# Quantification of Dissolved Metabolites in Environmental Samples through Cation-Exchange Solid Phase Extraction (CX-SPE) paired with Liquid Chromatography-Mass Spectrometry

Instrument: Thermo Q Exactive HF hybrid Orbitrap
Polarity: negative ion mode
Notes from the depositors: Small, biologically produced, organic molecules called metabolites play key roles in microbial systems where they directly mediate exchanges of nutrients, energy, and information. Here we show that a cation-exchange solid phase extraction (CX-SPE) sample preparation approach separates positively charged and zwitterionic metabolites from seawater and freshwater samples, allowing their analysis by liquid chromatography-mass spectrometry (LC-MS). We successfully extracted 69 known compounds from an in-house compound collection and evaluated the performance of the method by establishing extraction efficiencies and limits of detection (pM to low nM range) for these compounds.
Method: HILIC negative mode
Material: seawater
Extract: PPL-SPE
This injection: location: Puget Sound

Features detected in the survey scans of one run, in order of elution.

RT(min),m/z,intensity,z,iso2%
8.74,122.035,2.6e5,-,-
8.74,121.028,2.0e5,-,-
8.74,141.000,1.5e5,-,-
8.74,153.039,1.3e5,-,-
8.74,292.892,7.0e4,-,-
8.74,212.134,5.2e4,-,-
8.74,93.020,5.2e4,-,-
8.76,123.901,1.1e5,-,-
8.76,212.876,4.3e4,-,-
8.77,364.890,8.8e4,-,-
8.77,348.870,7.8e4,-,-
8.77,366.887,5.2e4,-,-
8.79,66.009,3.4e5,-,-
8.79,346.872,1.0e5,-,-
8.79,268.902,8.0e4,-,-
8.79,61.998,6.8e4,-,-
8.79,137.046,4.7e4,-,-
8.81,79.956,1.7e5,-,-
8.82,226.010,8.9e4,-,-
8.82,289.909,6.7e4,-,-
8.82,270.899,4.4e4,-,-
8.84,61.004,5.6e4,-,-
8.84,126.030,5.1e4,-,-
8.84,125.899,4.9e4,-,-
8.87,211.912,5.4e4,-,-
8.91,112.014,5.6e4,-,-
8.93,224.013,2.4e5,-,-
8.93,229.108,1.5e5,-,-
8.93,199.097,7.7e4,-,-
8.93,326.125,4.9e4,-,-
8.93,94.004,4.6e4,-,-
8.95,199.805,2.6e5,-,-
8.95,232.084,4.2e4,-,-
8.96,140.071,2.5e5,-,-
8.96,122.035,2.3e5,-,-
8.96,76.958,9.3e4,-,-
8.96,259.119,5.3e4,-,-
8.98,171.831,2.2e5,-,-
8.98,173.828,7.4e4,-,-
8.99,61.001,1.3e5,-,-
